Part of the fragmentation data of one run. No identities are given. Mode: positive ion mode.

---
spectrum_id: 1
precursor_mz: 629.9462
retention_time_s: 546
mz: [117.090, 173.154, 243.172, 269.715, 283.264, 411.362, 626.971, 627.475, 627.975, 629.955]
intensity: [33, 91, 34, 34, 61, 37, 99, 100, 65, 43]

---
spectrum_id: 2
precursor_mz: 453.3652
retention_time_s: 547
mz: [119.084, 137.131, 175.016, 179.177, 201.166, 203.177, 215.171, 393.351, 394.355, 453.370]
intensity: [15, 35, 49, 27, 16, 22, 22, 58, 20, 100]

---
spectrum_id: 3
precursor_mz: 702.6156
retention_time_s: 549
mz: [175.134, 233.175, 269.245, 309.276, 310.285, 343.148, 365.135, 366.133, 415.205, 702.622]
intensity: [9, 10, 14, 40, 9, 10, 100, 9, 9, 37]

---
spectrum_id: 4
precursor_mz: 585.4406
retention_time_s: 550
mz: [217.168, 243.940, 301.177, 317.164, 337.111, 365.136, 411.361, 412.364, 413.366, 583.436]
intensity: [9, 14, 10, 13, 11, 13, 100, 41, 10, 17]

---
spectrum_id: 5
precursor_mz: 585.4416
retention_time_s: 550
mz: [129.070, 173.154, 278.180, 295.185, 311.233, 411.361, 412.363, 568.467, 582.904, 583.432]
intensity: [17, 13, 13, 16, 13, 100, 30, 14, 18, 13]

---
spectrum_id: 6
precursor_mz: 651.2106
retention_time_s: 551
mz: [337.104, 338.106, 339.110, 616.503, 647.779, 648.428, 648.539, 648.930, 649.487, 649.524]
intensity: [100, 18, 8, 7, 6, 6, 7, 7, 8, 6]

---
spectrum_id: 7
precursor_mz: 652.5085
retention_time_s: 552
mz: [173.159, 183.100, 215.138, 307.146, 323.297, 337.102, 338.106, 361.239, 371.243, 379.247]
intensity: [6, 8, 5, 7, 5, 100, 10, 7, 5, 6]

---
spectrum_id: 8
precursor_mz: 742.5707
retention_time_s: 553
mz: [250.250, 262.255, 263.256, 309.279, 545.509, 562.519, 563.515, 724.570, 725.573, 740.548]
intensity: [23, 90, 46, 26, 24, 100, 48, 88, 46, 25]

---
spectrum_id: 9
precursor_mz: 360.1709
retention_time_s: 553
mz: [105.033, 106.038, 117.073, 158.039, 163.075, 164.077, 207.138, 343.148, 358.372]
intensity: [39, 4, 1, 2, 100, 16, 1, 2, 1]

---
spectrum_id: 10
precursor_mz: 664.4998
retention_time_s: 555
mz: [173.153, 325.195, 327.753, 365.138, 655.993, 656.495, 656.998, 661.839, 662.495, 664.510]
intensity: [11, 12, 8, 9, 19, 11, 13, 8, 8, 100]

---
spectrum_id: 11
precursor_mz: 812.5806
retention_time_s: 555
mz: [115.111, 117.090, 173.153, 231.194, 365.137, 366.134, 808.800, 809.613, 810.118, 810.615]
intensity: [16, 15, 30, 11, 27, 19, 10, 78, 100, 77]

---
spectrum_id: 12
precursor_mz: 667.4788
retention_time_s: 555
mz: [115.111, 173.154, 231.196, 655.998, 656.495, 664.508, 665.012, 665.510, 665.965, 667.487]
intensity: [15, 12, 13, 12, 13, 100, 90, 34, 13, 83]

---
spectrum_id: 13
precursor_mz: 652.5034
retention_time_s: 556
mz: [161.134, 173.156, 233.173, 268.165, 337.103, 338.107, 361.232, 379.247, 411.364, 652.504]
intensity: [7, 10, 9, 7, 100, 20, 15, 13, 21, 7]

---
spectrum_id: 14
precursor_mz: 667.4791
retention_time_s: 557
mz: [117.091, 173.152, 231.196, 269.717, 655.995, 656.497, 664.509, 665.011, 665.512, 667.488]
intensity: [5, 13, 5, 5, 9, 11, 90, 100, 43, 58]

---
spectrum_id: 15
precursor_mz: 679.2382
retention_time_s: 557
mz: [117.089, 283.261, 285.268, 337.104, 338.105, 365.134, 366.136, 367.142, 676.604, 677.470]
intensity: [4, 10, 5, 48, 6, 100, 20, 7, 8, 5]

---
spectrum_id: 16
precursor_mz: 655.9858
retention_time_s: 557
mz: [173.152, 231.193, 233.175, 337.104, 338.109, 401.229, 411.361, 412.365, 653.527, 655.991]
intensity: [25, 54, 25, 27, 27, 53, 100, 29, 40, 42]

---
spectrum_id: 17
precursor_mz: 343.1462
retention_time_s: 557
mz: [105.010, 105.033, 106.035, 123.081, 157.103, 162.930, 163.075, 163.103, 164.080, 192.954]
intensity: [6, 38, 5, 5, 5, 7, 100, 7, 19, 5]

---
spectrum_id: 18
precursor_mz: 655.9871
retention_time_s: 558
mz: [115.113, 173.154, 231.193, 233.172, 269.720, 298.736, 379.245, 401.231, 653.518, 655.997]
intensity: [15, 37, 23, 26, 20, 22, 16, 23, 20, 100]

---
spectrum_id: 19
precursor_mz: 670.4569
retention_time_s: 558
mz: [115.110, 173.152, 658.470, 658.973, 659.477, 666.987, 667.489, 667.992, 668.489, 670.465]
intensity: [4, 4, 3, 9, 4, 72, 100, 49, 17, 26]

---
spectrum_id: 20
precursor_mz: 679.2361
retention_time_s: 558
mz: [173.151, 283.262, 284.260, 337.104, 338.106, 365.135, 366.138, 379.248, 677.457, 677.602]
intensity: [10, 14, 6, 66, 13, 100, 28, 8, 7, 7]

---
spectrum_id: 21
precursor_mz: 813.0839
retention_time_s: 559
mz: [115.111, 117.090, 173.151, 365.134, 499.336, 809.610, 810.117, 810.616, 811.121, 813.095]
intensity: [22, 13, 38, 38, 14, 97, 100, 78, 27, 60]

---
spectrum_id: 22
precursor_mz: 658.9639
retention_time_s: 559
mz: [117.090, 173.155, 175.133, 231.193, 309.276, 401.228, 655.996, 656.497, 656.993, 658.969]
intensity: [50, 47, 26, 80, 29, 49, 100, 77, 61, 50]

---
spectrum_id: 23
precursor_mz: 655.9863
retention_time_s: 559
mz: [115.111, 173.153, 231.193, 233.174, 269.718, 298.737, 379.242, 401.229, 652.518, 653.515]
intensity: [34, 100, 32, 36, 38, 22, 26, 23, 25, 35]

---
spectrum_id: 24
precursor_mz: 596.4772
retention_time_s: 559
mz: [139.110, 167.106, 169.086, 183.101, 195.097, 213.111, 241.162, 277.178, 295.188, 296.196]
intensity: [19, 13, 12, 20, 21, 24, 12, 43, 100, 35]

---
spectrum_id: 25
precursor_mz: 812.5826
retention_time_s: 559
mz: [115.112, 173.152, 233.175, 365.137, 366.138, 499.342, 809.612, 810.116, 810.617, 812.592]
intensity: [11, 13, 7, 18, 9, 10, 61, 100, 49, 64]

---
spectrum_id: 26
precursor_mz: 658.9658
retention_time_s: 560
mz: [115.111, 173.154, 231.196, 233.173, 269.719, 298.741, 655.995, 656.499, 656.998, 658.972]
intensity: [57, 71, 33, 43, 37, 40, 100, 87, 41, 53]

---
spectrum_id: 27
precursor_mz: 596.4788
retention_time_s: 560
mz: [151.107, 195.101, 213.112, 259.168, 277.178, 293.172, 295.190, 296.193, 411.360, 594.431]
intensity: [11, 24, 21, 17, 30, 9, 100, 13, 16, 9]

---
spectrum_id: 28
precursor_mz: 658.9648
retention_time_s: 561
mz: [115.110, 173.153, 231.193, 233.174, 269.716, 309.280, 401.229, 655.995, 656.499, 656.999]
intensity: [53, 86, 60, 30, 29, 27, 31, 100, 91, 66]

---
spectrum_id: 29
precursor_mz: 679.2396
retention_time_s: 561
mz: [233.174, 283.263, 337.103, 338.107, 365.135, 366.138, 367.139, 676.609, 677.449, 677.536]
intensity: [5, 11, 53, 12, 100, 22, 5, 5, 7, 4]

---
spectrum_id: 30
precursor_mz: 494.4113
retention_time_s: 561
mz: [99.046, 101.058, 105.070, 133.101, 163.073, 175.111, 193.122, 194.126, 297.278, 298.283]
intensity: [15, 7, 15, 9, 17, 15, 100, 15, 19, 7]

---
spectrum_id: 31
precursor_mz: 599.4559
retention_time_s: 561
mz: [125.098, 195.101, 277.181, 278.183, 295.190, 296.192, 317.175, 411.361, 412.364, 413.369]
intensity: [5, 9, 10, 5, 28, 7, 6, 100, 39, 8]

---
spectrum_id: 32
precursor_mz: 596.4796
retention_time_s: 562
mz: [133.102, 139.111, 167.104, 195.103, 259.169, 277.181, 295.190, 296.190, 411.362, 412.361]
intensity: [8, 7, 8, 10, 16, 29, 60, 13, 100, 23]

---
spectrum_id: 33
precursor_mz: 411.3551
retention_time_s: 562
mz: [91.054, 95.084, 107.049, 107.084, 120.990, 191.180, 218.198, 253.266, 409.342, 411.361]
intensity: [9, 8, 13, 14, 9, 7, 8, 10, 8, 100]

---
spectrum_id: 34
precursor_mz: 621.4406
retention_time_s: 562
mz: [153.089, 174.138, 193.120, 231.195, 243.172, 295.189, 484.372, 618.490, 619.523, 621.446]
intensity: [11, 11, 10, 10, 13, 13, 10, 16, 19, 100]

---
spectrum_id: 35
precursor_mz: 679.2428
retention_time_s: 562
mz: [283.261, 337.104, 338.108, 365.136, 366.139, 367.137, 379.245, 676.460, 677.447, 677.506]
intensity: [7, 56, 10, 100, 25, 10, 5, 4, 5, 5]

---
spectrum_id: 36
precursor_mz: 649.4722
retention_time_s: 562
mz: [117.090, 174.156, 231.199, 233.173, 295.182, 337.104, 338.109, 339.105, 647.430, 647.485]
intensity: [6, 5, 5, 6, 6, 100, 14, 5, 5, 6]

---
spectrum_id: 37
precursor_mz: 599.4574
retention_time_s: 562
mz: [107.051, 151.106, 195.099, 259.171, 295.190, 296.193, 365.132, 411.361, 412.364, 413.370]
intensity: [3, 3, 4, 3, 13, 6, 3, 100, 16, 3]

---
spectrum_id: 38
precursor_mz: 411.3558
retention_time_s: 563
mz: [107.046, 107.970, 109.100, 123.081, 138.129, 171.118, 177.091, 240.237, 273.171, 357.289]
intensity: [92, 96, 92, 96, 100, 88, 92, 88, 92, 100]

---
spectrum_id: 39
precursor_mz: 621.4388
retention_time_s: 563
mz: [125.094, 173.150, 214.155, 227.199, 295.186, 309.279, 588.531, 619.443, 619.524, 621.447]
intensity: [12, 20, 15, 22, 19, 12, 17, 17, 41, 100]

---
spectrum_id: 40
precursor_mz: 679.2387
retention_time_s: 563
mz: [283.262, 337.104, 338.106, 365.135, 366.137, 367.140, 379.245, 401.235, 676.609, 677.455]
intensity: [7, 46, 10, 100, 25, 4, 4, 3, 3, 7]

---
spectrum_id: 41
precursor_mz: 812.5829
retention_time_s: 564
mz: [115.112, 117.091, 173.153, 283.262, 365.134, 366.141, 809.615, 810.117, 810.617, 812.594]
intensity: [7, 8, 14, 7, 25, 10, 97, 100, 55, 96]

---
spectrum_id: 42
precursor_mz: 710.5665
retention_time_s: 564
mz: [233.184, 365.135, 366.137, 367.142, 429.280, 551.452, 669.969, 707.583, 708.419, 710.573]
intensity: [3, 100, 40, 6, 5, 4, 5, 9, 3, 15]

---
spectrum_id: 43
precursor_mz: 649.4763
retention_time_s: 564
mz: [173.152, 175.130, 337.104, 338.105, 582.492, 631.449, 646.416, 647.425, 647.477, 649.485]
intensity: [7, 6, 100, 24, 7, 7, 6, 7, 18, 25]

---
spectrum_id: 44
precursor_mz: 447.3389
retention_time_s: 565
mz: [103.041, 121.025, 141.165, 149.024, 150.026, 167.032, 195.117, 365.134, 366.135, 445.361]
intensity: [6, 6, 8, 100, 15, 41, 6, 10, 7, 6]

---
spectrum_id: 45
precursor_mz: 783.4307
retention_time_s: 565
mz: [255.233, 279.197, 309.278, 337.105, 338.103, 365.133, 424.363, 558.443, 596.452, 780.648]
intensity: [13, 11, 10, 100, 18, 12, 10, 9, 9, 16]

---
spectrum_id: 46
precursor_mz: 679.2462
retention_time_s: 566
mz: [117.091, 141.116, 175.132, 233.173, 337.103, 338.108, 365.136, 366.138, 367.138, 677.523]
intensity: [3, 2, 3, 3, 45, 14, 100, 21, 6, 3]

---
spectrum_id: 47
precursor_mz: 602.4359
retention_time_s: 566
mz: [119.091, 213.112, 233.084, 317.174, 318.178, 337.101, 365.133, 366.143, 397.387, 411.359]
intensity: [23, 26, 19, 100, 31, 40, 45, 29, 25, 20]

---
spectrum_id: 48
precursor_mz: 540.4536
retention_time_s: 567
mz: [99.046, 109.101, 113.060, 175.110, 175.135, 193.123, 194.127, 211.133, 212.136, 522.486]
intensity: [5, 5, 4, 16, 5, 15, 10, 100, 13, 9]

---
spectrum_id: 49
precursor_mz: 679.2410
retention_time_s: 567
mz: [173.154, 243.174, 337.104, 338.104, 339.120, 365.136, 366.138, 367.139, 675.519, 677.618]
intensity: [3, 4, 31, 10, 3, 100, 15, 5, 3, 3]

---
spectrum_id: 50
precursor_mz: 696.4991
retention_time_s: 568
mz: [115.109, 117.091, 173.153, 283.263, 685.021, 685.508, 687.997, 693.531, 694.031, 694.530]
intensity: [13, 13, 22, 11, 12, 12, 10, 70, 100, 33]

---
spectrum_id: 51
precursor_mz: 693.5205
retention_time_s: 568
mz: [115.111, 173.152, 175.131, 231.195, 233.173, 255.229, 269.192, 299.239, 685.017, 690.520]
intensity: [82, 82, 34, 50, 68, 47, 35, 63, 100, 50]

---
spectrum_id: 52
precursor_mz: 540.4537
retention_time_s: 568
mz: [115.113, 127.074, 133.099, 147.119, 175.109, 193.121, 194.123, 211.132, 212.132, 250.249]
intensity: [16, 13, 16, 27, 15, 14, 14, 100, 14, 18]

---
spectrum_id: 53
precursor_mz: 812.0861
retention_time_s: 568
mz: [115.111, 117.090, 173.153, 231.195, 233.176, 283.263, 808.680, 809.616, 810.117, 812.092]
intensity: [9, 6, 13, 6, 4, 3, 5, 100, 56, 56]

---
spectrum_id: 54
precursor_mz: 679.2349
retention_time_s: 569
mz: [137.094, 302.205, 337.103, 338.107, 365.134, 366.138, 367.137, 380.240, 399.309, 677.471]
intensity: [4, 6, 63, 20, 100, 27, 8, 5, 4, 5]

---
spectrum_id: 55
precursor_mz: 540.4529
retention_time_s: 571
mz: [99.043, 133.087, 193.118, 195.138, 211.100, 211.132, 212.133, 296.872, 507.440, 538.428]
intensity: [20, 12, 22, 29, 11, 100, 12, 12, 14, 15]

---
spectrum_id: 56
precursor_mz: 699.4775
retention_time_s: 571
mz: [115.112, 173.152, 272.205, 309.277, 369.261, 687.998, 696.008, 696.511, 697.012, 697.512]
intensity: [6, 6, 4, 10, 4, 4, 71, 100, 60, 14]

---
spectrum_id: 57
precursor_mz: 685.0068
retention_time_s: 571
mz: [115.112, 117.091, 173.155, 231.196, 233.174, 272.195, 289.236, 327.758, 405.320, 683.506]
intensity: [55, 41, 100, 52, 39, 32, 38, 29, 33, 50]

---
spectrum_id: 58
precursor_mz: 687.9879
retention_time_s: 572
mz: [173.153, 174.155, 231.195, 269.718, 299.739, 328.766, 685.016, 685.518, 686.019, 687.990]
intensity: [100, 27, 29, 37, 26, 30, 77, 59, 55, 60]

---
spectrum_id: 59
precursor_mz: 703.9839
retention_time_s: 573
mz: [115.110, 163.074, 243.099, 283.264, 309.276, 310.279, 365.135, 366.139, 700.487, 701.508]
intensity: [4, 3, 3, 3, 14, 2, 100, 13, 3, 3]

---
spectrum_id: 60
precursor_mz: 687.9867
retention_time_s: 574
mz: [115.112, 117.090, 173.152, 233.175, 269.720, 298.740, 685.015, 685.516, 686.017, 687.996]
intensity: [26, 52, 100, 31, 40, 49, 74, 95, 53, 38]

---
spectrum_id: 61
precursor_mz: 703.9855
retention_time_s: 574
mz: [309.278, 310.278, 365.136, 366.138, 699.984, 700.489, 700.985, 701.513, 702.187, 703.990]
intensity: [11, 3, 100, 12, 5, 3, 4, 5, 3, 9]

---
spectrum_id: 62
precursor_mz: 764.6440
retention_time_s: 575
mz: [165.056, 283.261, 284.263, 307.260, 309.273, 323.266, 323.301, 365.140, 762.567, 762.658]
intensity: [11, 100, 25, 26, 10, 19, 18, 18, 14, 22]

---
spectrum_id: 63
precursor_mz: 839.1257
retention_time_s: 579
mz: [115.111, 117.089, 173.153, 227.199, 228.201, 231.197, 836.616, 836.720, 836.966, 839.135]
intensity: [31, 26, 62, 43, 49, 45, 30, 25, 22, 100]

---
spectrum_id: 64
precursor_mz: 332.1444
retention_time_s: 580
mz: [100.955, 105.033, 106.039, 120.038, 149.059, 150.062, 151.065, 201.164, 209.117, 332.144]
intensity: [4, 34, 4, 5, 100, 14, 4, 4, 4, 4]

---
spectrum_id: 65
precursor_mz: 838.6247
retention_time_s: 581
mz: [115.109, 117.087, 227.201, 310.280, 349.252, 835.692, 836.103, 836.632, 836.946, 838.637]
intensity: [22, 13, 26, 17, 17, 20, 14, 20, 17, 100]

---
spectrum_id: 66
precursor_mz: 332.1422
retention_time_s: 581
mz: [105.034, 120.115, 149.059, 150.062, 151.099, 171.116, 269.854, 279.200, 289.146, 295.191]
intensity: [24, 4, 100, 12, 4, 4, 3, 3, 4, 5]

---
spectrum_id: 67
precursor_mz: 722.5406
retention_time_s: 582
mz: [117.091, 173.153, 283.262, 337.105, 381.109, 714.045, 714.539, 719.878, 720.213, 720.633]
intensity: [42, 54, 100, 33, 53, 66, 57, 33, 51, 53]

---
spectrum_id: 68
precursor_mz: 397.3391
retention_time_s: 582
mz: [95.089, 109.098, 127.085, 133.096, 195.121, 196.124, 217.160, 395.307, 395.365, 397.345]
intensity: [9, 11, 9, 11, 17, 10, 7, 11, 17, 100]

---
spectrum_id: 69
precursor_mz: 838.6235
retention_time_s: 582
mz: [173.152, 227.199, 231.193, 233.171, 310.285, 311.211, 835.701, 835.949, 836.701, 838.635]
intensity: [79, 49, 22, 17, 22, 18, 18, 12, 15, 100]

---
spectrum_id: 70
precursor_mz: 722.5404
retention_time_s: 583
mz: [115.110, 117.090, 173.153, 231.194, 283.261, 381.110, 714.040, 714.535, 720.216, 720.633]
intensity: [81, 92, 100, 44, 39, 48, 56, 47, 40, 39]

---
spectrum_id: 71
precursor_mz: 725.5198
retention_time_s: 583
mz: [115.112, 117.091, 173.152, 175.130, 231.195, 714.037, 722.551, 723.053, 723.554, 725.530]
intensity: [8, 7, 17, 5, 6, 5, 90, 100, 52, 73]

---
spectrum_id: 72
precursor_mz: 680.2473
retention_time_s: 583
mz: [187.146, 233.171, 272.201, 283.261, 337.103, 338.107, 361.236, 365.135, 366.137, 379.244]
intensity: [2, 3, 2, 2, 49, 11, 8, 100, 25, 4]

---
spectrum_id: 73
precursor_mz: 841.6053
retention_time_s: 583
mz: [117.091, 173.152, 175.133, 228.201, 231.198, 233.174, 838.633, 839.132, 839.636, 841.613]
intensity: [19, 28, 16, 9, 10, 11, 92, 100, 57, 73]

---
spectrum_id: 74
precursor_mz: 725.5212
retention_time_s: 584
mz: [115.111, 117.090, 173.153, 714.037, 715.034, 722.319, 722.551, 723.053, 723.555, 725.530]
intensity: [12, 11, 13, 5, 5, 6, 100, 94, 55, 92]

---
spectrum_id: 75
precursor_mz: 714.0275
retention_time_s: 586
mz: [117.089, 173.153, 174.153, 175.131, 177.090, 231.195, 298.739, 309.282, 377.200, 543.388]
intensity: [89, 100, 51, 52, 88, 87, 71, 63, 53, 59]

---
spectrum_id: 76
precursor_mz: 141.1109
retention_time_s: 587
mz: [98.074, 112.085, 113.076, 113.088, 116.974, 141.113]
intensity: [6, 35, 6, 7, 6, 100]

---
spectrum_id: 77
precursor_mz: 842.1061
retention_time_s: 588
mz: [115.112, 117.090, 173.153, 231.194, 838.120, 838.635, 839.137, 839.642, 840.143, 842.114]
intensity: [15, 10, 23, 9, 11, 100, 87, 69, 33, 59]

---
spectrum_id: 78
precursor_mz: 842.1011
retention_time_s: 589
mz: [115.111, 117.088, 173.153, 231.194, 407.300, 831.101, 838.635, 839.136, 839.638, 840.141]
intensity: [17, 8, 33, 10, 6, 8, 86, 100, 63, 29]

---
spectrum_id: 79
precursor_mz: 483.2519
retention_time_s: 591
mz: [112.085, 141.113, 142.114, 174.939, 178.096, 205.186, 277.942, 283.181, 413.231, 465.376]
intensity: [25, 100, 10, 9, 9, 8, 8, 8, 8, 10]

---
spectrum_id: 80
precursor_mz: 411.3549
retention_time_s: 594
mz: [109.064, 145.102, 156.083, 184.131, 191.177, 196.123, 220.936, 325.988, 409.375, 411.360]
intensity: [9, 9, 8, 11, 9, 8, 19, 8, 9, 100]

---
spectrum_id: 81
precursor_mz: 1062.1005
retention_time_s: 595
mz: [98.069, 112.086, 141.113, 142.116, 145.044, 214.930, 288.917, 332.159, 424.452, 444.165]
intensity: [9, 12, 100, 17, 6, 6, 6, 6, 5, 6]

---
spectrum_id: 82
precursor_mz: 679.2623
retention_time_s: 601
mz: [165.035, 229.046, 249.929, 337.104, 338.106, 339.104, 365.135, 366.138, 367.133, 500.025]
intensity: [3, 3, 3, 68, 19, 5, 100, 18, 7, 3]

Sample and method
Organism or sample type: Homo sapiens
Instrument: maXis
Preparation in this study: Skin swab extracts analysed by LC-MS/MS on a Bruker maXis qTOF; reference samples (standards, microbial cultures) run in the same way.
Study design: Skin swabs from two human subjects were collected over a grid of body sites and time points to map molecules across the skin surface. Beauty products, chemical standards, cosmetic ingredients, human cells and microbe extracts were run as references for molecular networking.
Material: skin swab
Study: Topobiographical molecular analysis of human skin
